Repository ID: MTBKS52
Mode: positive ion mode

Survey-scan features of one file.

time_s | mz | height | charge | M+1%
1015 | 582.590 | 1.1e2 | - | -
1015 | 569.566 | 7.1e1 | - | -
1015 | 539.543 | 6.4e1 | - | -
1015 | 555.576 | 5.2e1 | - | -
1015 | 521.484 | 5.1e1 | - | -
1015 | 487.349 | 4.3e1 | - | -
1015 | 734.784 | 4.0e1 | - | -
1015 | 469.919 | 3.6e1 | - | -
1015 | 454.439 | 2.1e1 | - | -
1015 | 652.671 | 1.0e2 | - | -
1015 | 589.547 | 8.5e1 | - | -
1015 | 629.578 | 8.0e1 | - | -
1015 | 510.500 | 8.0e1 | - | -
1015 | 599.540 | 6.3e1 | - | -
1015 | 707.712 | 4.5e1 | - | -
1016 | 631.590 | 8.5e1 | - | -
1016 | 567.553 | 7.9e1 | - | -
1016 | 512.522 | 6.9e1 | - | -
1016 | 563.537 | 6.9e1 | - | -
1016 | 508.490 | 6.4e1 | - | -
1016 | 597.612 | 5.6e1 | - | -
1016 | 523.507 | 4.6e1 | - | -
1016 | 511.494 | 3.3e1 | - | -
1016 | 146.984 | 3.1e1 | - | -
1016 | 103.958 | 2.4e1 | - | -
1016 | 663.474 | 2.4e1 | - | -
1016 | 465.415 | 2.0e1 | - | -
1016 | 619.582 | 7.6e1 | - | -
1016 | 663.666 | 7.6e1 | - | -
1016 | 627.578 | 7.1e1 | - | -
1016 | 518.482 | 3.8e1 | - | -
1017 | 674.648 | 9.9e1 | - | -
1017 | 265.970 | 9.1e1 | - | -
1017 | 688.676 | 7.9e1 | - | -
1017 | 570.588 | 5.7e1 | - | -
1018 | 487.374 | 4.6e1 | - | -
1018 | 146.989 | 4.1e1 | - | -
1018 | 583.484 | 2.6e1 | - | -
1019 | 906.828 | 2.1e1 | - | -
1019 | 392.314 | 6.6e1 | - | -
1019 | 198.189 | 6.1e1 | - | -
1019 | 484.247 | 2.6e1 | - | -
1020 | 254.253 | 9.6e1 | - | -
1020 | 374.309 | 9.1e1 | - | -
1020 | 339.145 | 6.4e1 | - | -
1020 | 693.579 | 2.2e1 | - | -
1020 | 209.150 | 1.6e1 | - | -
1020 | 284.185 | 8.3e1 | - | -
1020 | 431.335 | 4.4e1 | - | -
1020 | 974.817 | 1.8e1 | - | -
1021 | 657.593 | 7.2e1 | - | -
1021 | 638.634 | 1.0e2 | - | -
1021 | 700.682 | 8.6e1 | - | -
1022 | 534.508 | 9.8e1 | - | -
1022 | 665.561 | 3.1e1 | - | -
1022 | 609.616 | 1.0e2 | - | -
1022 | 600.554 | 1.0e2 | - | -
1022 | 686.668 | 9.3e1 | - | -
1023 | 672.643 | 1.2e2 | - | -
1023 | 651.652 | 1.0e2 | - | -
1023 | 670.633 | 8.6e1 | - | -
1023 | 629.581 | 8.3e1 | - | -
1023 | 702.688 | 8.2e1 | - | -
1023 | 506.463 | 6.8e1 | - | -
1023 | 524.520 | 1.2e2 | - | -
1023 | 158.969 | 1.2e2 | - | -
1023 | 663.661 | 9.9e1 | - | -
1023 | 682.655 | 9.9e1 | - | -
1023 | 537.523 | 7.3e1 | - | -
1023 | 720.738 | 7.2e1 | - | -
1023 | 129.991 | 4.6e1 | - | -
1023 | 401.939 | 2.6e1 | - | -
1024 | 265.968 | 1.0e2 | - | -
1024 | 558.506 | 7.5e1 | - | -
1024 | 443.340 | 7.4e1 | - | -
1024 | 726.680 | 5.4e1 | - | -
1024 | 411.345 | 4.1e1 | - | -
1024 | 613.519 | 4.0e1 | - | -
1024 | 495.460 | 3.5e1 | - | -
1024 | 686.654 | 1.1e2 | - | -
1024 | 560.523 | 1.1e2 | - | -
1024 | 520.495 | 7.9e1 | - | -
1024 | 733.722 | 4.8e1 | - | -
1025 | 619.589 | 1.2e2 | - | -
1025 | 522.505 | 1.1e2 | - | -
1025 | 727.681 | 4.4e1 | - | -
1025 | 471.344 | 2.2e1 | - | -
1025 | 574.537 | 1.2e2 | - | -
1025 | 617.577 | 1.1e2 | - | -
1025 | 577.555 | 9.7e1 | - | -
1025 | 510.506 | 9.7e1 | - | -
1025 | 563.528 | 9.3e1 | - | -
1025 | 551.530 | 8.8e1 | - | -
1025 | 531.425 | 7.9e1 | - | -
1025 | 770.831 | 6.9e1 | - | -
1025 | 103.960 | 2.5e1 | - | -
1026 | 561.507 | 7.9e1 | - | -
1026 | 498.503 | 7.7e1 | - | -
1026 | 728.708 | 5.2e1 | - | -
1026 | 146.987 | 4.2e1 | - | -
1026 | 672.634 | 1.2e2 | - | -
1026 | 661.642 | 1.1e2 | - | -
1026 | 706.700 | 9.2e1 | - | -
1026 | 587.534 | 7.9e1 | - | -
1026 | 489.425 | 2.2e1 | - | -
1026 | 407.342 | 1.8e1 | - | -
1027 | 526.537 | 1.1e2 | - | -
1027 | 692.704 | 1.1e2 | - | -
1027 | 665.666 | 9.4e1 | - | -
1027 | 486.264 | 4.6e1 | - | -
1027 | 516.449 | 3.3e1 | - | -
1027 | 603.561 | 1.1e2 | - | -
1027 | 563.534 | 9.3e1 | - | -
1028 | 546.494 | 9.3e1 | - | -
1028 | 669.624 | 8.1e1 | - | -
1028 | 655.578 | 7.1e1 | - | -
1028 | 573.503 | 7.0e1 | - | -
1028 | 684.654 | 9.1e1 | - | -
1028 | 498.910 | 7.9e1 | - | -
1028 | 566.896 | 7.7e1 | - | -
1028 | 720.723 | 7.6e1 | - | -
1028 | 511.492 | 6.0e1 | - | -
1029 | 144.989 | 8.5e1 | - | -
1029 | 766.563 | 8.5e1 | - | -
1029 | 736.551 | 7.7e1 | - | -
1029 | 731.485 | 7.1e1 | - | -
1029 | 443.328 | 6.5e1 | - | -
1030 | 677.660 | 1.0e2 | - | -
1030 | 671.624 | 8.6e1 | - | -
1030 | 634.890 | 6.6e1 | - | -
1030 | 518.471 | 5.9e1 | - | -
1030 | 645.605 | 1.1e2 | - | -
1030 | 534.500 | 1.0e2 | - | -
1030 | 714.691 | 7.3e1 | - | -
1030 | 528.545 | 5.5e1 | - | -
1030 | 906.814 | 3.5e1 | - | -
1030 | 149.937 | 3.0e1 | - | -
1030 | 684.197 | 2.9e1 | - | -
1030 | 733.491 | 2.9e1 | - | -
1031 | 642.596 | 1.1e2 | - | -
1031 | 577.559 | 1.1e2 | - | -
1031 | 530.477 | 4.4e1 | - | -
1031 | 698.237 | 2.1e1 | - | -
1031 | 553.546 | 9.6e1 | - | -
1031 | 625.623 | 9.4e1 | - | -
1031 | 537.516 | 8.0e1 | - | -
1031 | 722.723 | 7.6e1 | - | -
1031 | 655.606 | 7.0e1 | - | -
1031 | 772.746 | 3.7e1 | - | -
1031 | 530.883 | 2.2e1 | - | -
1032 | 670.634 | 1.0e2 | - | -
1032 | 680.700 | 1.0e2 | - | -
1032 | 659.613 | 1.0e2 | - | -
1032 | 146.987 | 6.2e1 | - | -
1032 | 709.755 | 3.7e1 | - | -
1032 | 754.715 | 3.4e1 | - | -
1032 | 654.632 | 1.0e2 | - | -
1032 | 689.681 | 1.0e2 | - | -
1032 | 422.347 | 9.0e1 | - | -
1032 | 482.473 | 6.5e1 | - | -
1032 | 559.503 | 6.4e1 | - | -
1032 | 729.679 | 4.1e1 | - | -
1032 | 147.938 | 2.7e1 | - | -
1033 | 265.972 | 9.9e1 | - | -
1033 | 508.490 | 8.9e1 | - | -
1033 | 601.535 | 8.2e1 | - | -
1034 | 546.500 | 9.6e1 | - | -
1034 | 677.675 | 9.3e1 | - | -
1034 | 629.576 | 9.0e1 | - | -
1034 | 700.657 | 8.6e1 | - | -
1034 | 691.685 | 7.8e1 | - | -
1034 | 746.721 | 6.2e1 | - | -
1034 | 675.661 | 1.1e2 | - | -
1034 | 643.595 | 9.8e1 | - | -
1034 | 669.611 | 7.7e1 | - | -
1034 | 705.685 | 7.2e1 | - | -
1034 | 401.937 | 5.3e1 | - | -
1034 | 906.837 | 4.6e1 | - | -
1034 | 673.885 | 3.0e1 | - | -
1035 | 494.471 | 6.1e1 | - | -
1035 | 870.782 | 4.2e1 | - | -
1035 | 758.733 | 4.1e1 | - | -
1035 | 393.307 | 4.1e1 | - | -
1035 | 611.496 | 3.2e1 | - | -
1035 | 503.424 | 2.7e1 | - | -
1035 | 560.517 | 1.1e2 | - | -
1035 | 522.505 | 1.1e2 | - | -
1035 | 686.655 | 1.0e2 | - | -
1035 | 673.638 | 1.0e2 | - | -
1035 | 525.523 | 6.6e1 | - | -
1035 | 728.696 | 6.4e1 | - | -
1035 | 528.550 | 6.0e1 | - | -
1036 | 659.621 | 1.2e2 | - | -
1036 | 555.569 | 6.1e1 | - | -
1036 | 509.488 | 5.6e1 | - | -
1036 | 504.448 | 5.4e1 | - | -
1036 | 492.450 | 4.6e1 | - | -
1036 | 1042.828 | 2.9e1 | - | -
1036 | 702.684 | 9.9e1 | - | -
1036 | 770.833 | 9.4e1 | - | -
1036 | 687.646 | 8.2e1 | - | -
1036 | 532.481 | 7.9e1 | - | -
1036 | 519.467 | 4.7e1 | - | -
1036 | 543.470 | 4.0e1 | - | -
1036 | 466.449 | 3.9e1 | - | -
1036 | 785.738 | 2.5e1 | - | -
1037 | 656.619 | 1.1e2 | - | -
1037 | 534.502 | 1.1e2 | - | -
1037 | 597.609 | 8.8e1 | - | -
1037 | 689.667 | 8.6e1 | - | -
1037 | 611.631 | 8.4e1 | - | -
1037 | 573.517 | 7.1e1 | - | -
1037 | 754.723 | 4.6e1 | - | -
1037 | 614.565 | 1.2e2 | - | -
1037 | 631.597 | 1.1e2 | - | -
1037 | 600.550 | 9.9e1 | - | -
1037 | 586.528 | 8.1e1 | - | -
1038 | 560.526 | 1.0e2 | - | -
1038 | 496.484 | 7.9e1 | - | -
1038 | 498.917 | 7.9e1 | - | -
1038 | 732.724 | 6.7e1 | - | -
1038 | 326.883 | 2.6e1 | - | -
1038 | 803.844 | 1.6e1 | - | -
1038 | 680.675 | 1.2e2 | - | -
1038 | 657.609 | 1.0e2 | - | -
1038 | 530.481 | 5.1e1 | - | -
1038 | 464.426 | 3.6e1 | - | -
1039 | 574.533 | 1.2e2 | - | -
1039 | 595.590 | 1.2e2 | - | -
1039 | 603.570 | 1.1e2 | - | -
1039 | 581.582 | 1.1e2 | - | -
1039 | 645.608 | 1.1e2 | - | -
1039 | 677.648 | 1.1e2 | - | -
1039 | 706.699 | 9.8e1 | - | -
1039 | 643.597 | 9.1e1 | - | -
1039 | 728.709 | 7.5e1 | - | -
1039 | 523.500 | 7.1e1 | - | -
1039 | 685.640 | 6.6e1 | - | -
1039 | 838.847 | 6.6e1 | - | -
1039 | 755.685 | 3.4e1 | - | -
1039 | 617.573 | 1.0e2 | - | -
1039 | 553.549 | 9.2e1 | - | -
1039 | 486.268 | 5.2e1 | - | -
1039 | 725.634 | 3.2e1 | - | -
1039 | 945.824 | 2.2e1 | - | -
1040 | 591.567 | 1.2e2 | - | -
1040 | 265.968 | 1.0e2 | - | -
1040 | 697.653 | 6.5e1 | - | -
1040 | 516.444 | 3.8e1 | - | -
1040 | 704.708 | 9.5e1 | - | -
1040 | 718.720 | 9.0e1 | - | -
1040 | 537.507 | 8.0e1 | - | -
1041 | 577.549 | 1.1e2 | - | -
1041 | 629.589 | 9.4e1 | - | -
1041 | 545.476 | 5.2e1 | - | -
1041 | 129.993 | 3.9e1 | - | -
1041 | 773.673 | 3.1e1 | - | -
1041 | 456.453 | 2.5e1 | - | -
1041 | 595.598 | 1.2e2 | - | -
1041 | 522.508 | 1.0e2 | - | -
1041 | 689.663 | 9.0e1 | - | -
1041 | 683.607 | 5.1e1 | - | -
1041 | 493.452 | 4.5e1 | - | -
1042 | 686.660 | 1.1e2 | - | -
1042 | 563.534 | 9.6e1 | - | -
1042 | 700.680 | 9.4e1 | - | -
1042 | 144.987 | 8.3e1 | - | -
1042 | 669.609 | 7.2e1 | - | -
1042 | 569.461 | 2.4e1 | - | -
1042 | 673.624 | 1.0e2 | - | -
1042 | 505.450 | 3.7e1 | - | -
1042 | 147.932 | 2.7e1 | - | -
1043 | 362.931 | 1.1e2 | - | -
1043 | 586.539 | 8.8e1 | - | -
1043 | 413.282 | 7.9e1 | - | -
1043 | 714.686 | 7.4e1 | - | -
1043 | 821.606 | 3.0e1 | - | -
1043 | 565.549 | 1.1e2 | - | -
1043 | 572.515 | 8.1e1 | - | -
1043 | 599.525 | 6.1e1 | - | -
1043 | 401.946 | 5.0e1 | - | -
1043 | 480.460 | 4.8e1 | - | -
1043 | 708.604 | 4.2e1 | - | -
1044 | 560.517 | 1.1e2 | - | -
1044 | 628.582 | 1.0e2 | - | -
1044 | 589.556 | 1.0e2 | - | -
1044 | 575.530 | 9.2e1 | - | -
1044 | 685.641 | 7.8e1 | - | -
1044 | 517.448 | 4.3e1 | - | -
1044 | 476.433 | 2.9e1 | - | -
1044 | 479.444 | 2.8e1 | - | -
1044 | 804.766 | 2.6e1 | - | -
1044 | 692.701 | 1.1e2 | - | -
1044 | 615.560 | 1.1e2 | - | -
1044 | 338.349 | 1.0e2 | - | -
1044 | 115.088 | 9.9e1 | - | -
1044 | 601.540 | 9.4e1 | - | -
1044 | 512.513 | 8.1e1 | - | -
1044 | 498.505 | 7.5e1 | - | -
1044 | 518.480 | 6.1e1 | - | -
1044 | 136.029 | 2.8e1 | - | -
1045 | 702.683 | 9.9e1 | - | -
1045 | 671.616 | 8.3e1 | - | -
1045 | 569.579 | 7.2e1 | - | -
1045 | 741.675 | 3.1e1 | - | -
1045 | 491.445 | 3.1e1 | - | -
1045 | 450.407 | 2.9e1 | - | -
1045 | 675.644 | 1.0e2 | - | -
1045 | 510.507 | 9.9e1 | - | -
1045 | 643.594 | 9.3e1 | - | -
1045 | 683.622 | 6.9e1 | - | -
1046 | 614.561 | 1.0e2 | - | -
1046 | 546.507 | 9.7e1 | - | -
1046 | 482.472 | 5.5e1 | - | -
1046 | 766.727 | 3.9e1 | - | -
1046 | 974.834 | 3.7e1 | - | -
1046 | 426.397 | 2.2e1 | - | -
1046 | 684.641 | 1.1e2 | - | -
1046 | 520.488 | 8.7e1 | - | -
1046 | 742.724 | 5.4e1 | - | -
1046 | 611.508 | 4.1e1 | - | -
1047 | 265.971 | 1.1e2 | - | -
1047 | 611.624 | 9.5e1 | - | -
1047 | 561.518 | 7.3e1 | - | -
1047 | 669.621 | 7.2e1 | - | -
1047 | 639.661 | 6.8e1 | - | -
1047 | 102.088 | 2.7e1 | - | -
1047 | 577.548 | 1.1e2 | - | -
1047 | 600.548 | 9.6e1 | - | -
1047 | 556.461 | 3.2e1 | - | -
1048 | 672.636 | 1.2e2 | - | -
1048 | 642.595 | 1.1e2 | - | -
1048 | 549.518 | 8.2e1 | - | -
1048 | 714.697 | 7.5e1 | - | -
1048 | 719.684 | 6.1e1 | - | -
1048 | 492.464 | 5.1e1 | - | -
1048 | 146.987 | 4.6e1 | - | -
1048 | 407.331 | 2.4e1 | - | -
1048 | 534.504 | 1.0e2 | - | -
1048 | 628.591 | 9.2e1 | - | -
1048 | 667.650 | 8.2e1 | - | -
1049 | 628.579 | 1.1e2 | - | -
1049 | 614.573 | 9.8e1 | - | -
1049 | 572.517 | 8.4e1 | - | -
1049 | 716.712 | 8.0e1 | - | -
1049 | 720.725 | 7.3e1 | - | -
1049 | 758.764 | 5.2e1 | - | -
1049 | 429.293 | 2.5e1 | - | -
1049 | 617.581 | 1.2e2 | - | -
1049 | 498.909 | 9.6e1 | - | -
1049 | 687.648 | 9.6e1 | - | -
1049 | 675.659 | 9.5e1 | - | -
1049 | 691.689 | 8.1e1 | - | -
1049 | 679.675 | 8.1e1 | - | -
1049 | 710.667 | 5.9e1 | - | -
1049 | 533.477 | 5.7e1 | - | -
1049 | 605.897 | 4.6e1 | - | -
1049 | 570.472 | 4.1e1 | - | -
1049 | 462.407 | 1.6e1 | - | -
1050 | 663.659 | 1.2e2 | - | -
1050 | 611.613 | 1.0e2 | - | -
1050 | 496.491 | 9.0e1 | - | -
1050 | 569.580 | 5.7e1 | - | -
1050 | 509.485 | 5.2e1 | - | -
1050 | 522.505 | 1.2e2 | - | -
1050 | 656.612 | 1.1e2 | - | -
1050 | 553.555 | 9.7e1 | - | -
1050 | 546.500 | 8.7e1 | - | -
1050 | 730.708 | 7.2e1 | - | -
1051 | 704.700 | 1.1e2 | - | -
1051 | 589.543 | 9.9e1 | - | -
1051 | 551.531 | 9.8e1 | - | -
1051 | 724.692 | 6.7e1 | - | -
1051 | 528.555 | 5.6e1 | - | -
1051 | 686.656 | 1.2e2 | - | -
1051 | 534.505 | 9.3e1 | - | -
1051 | 684.655 | 9.1e1 | - | -
1051 | 798.775 | 2.8e1 | - | -
1051 | 479.452 | 2.5e1 | - | -
1052 | 770.852 | 1.1e2 | - | -
1052 | 692.702 | 1.1e2 | - | -
1052 | 508.490 | 8.7e1 | - | -
1052 | 480.452 | 4.8e1 | - | -
1052 | 464.423 | 4.4e1 | - | -
1052 | 513.415 | 4.3e1 | - | -
1052 | 743.693 | 4.0e1 | - | -
1052 | 649.643 | 1.2e2 | - | -
1052 | 265.971 | 9.9e1 | - | -
1052 | 838.849 | 7.7e1 | - | -
1052 | 712.669 | 6.8e1 | - | -
1052 | 425.363 | 3.8e1 | - | -
1053 | 524.517 | 1.1e2 | - | -
1053 | 673.636 | 9.7e1 | - | -
1053 | 563.527 | 9.3e1 | - | -
1053 | 627.551 | 9.3e1 | - | -
1053 | 615.571 | 8.7e1 | - | -
1053 | 506.472 | 6.4e1 | - | -
1053 | 505.453 | 3.7e1 | - | -
1053 | 136.026 | 2.9e1 | - | -
1053 | 945.826 | 2.7e1 | - | -
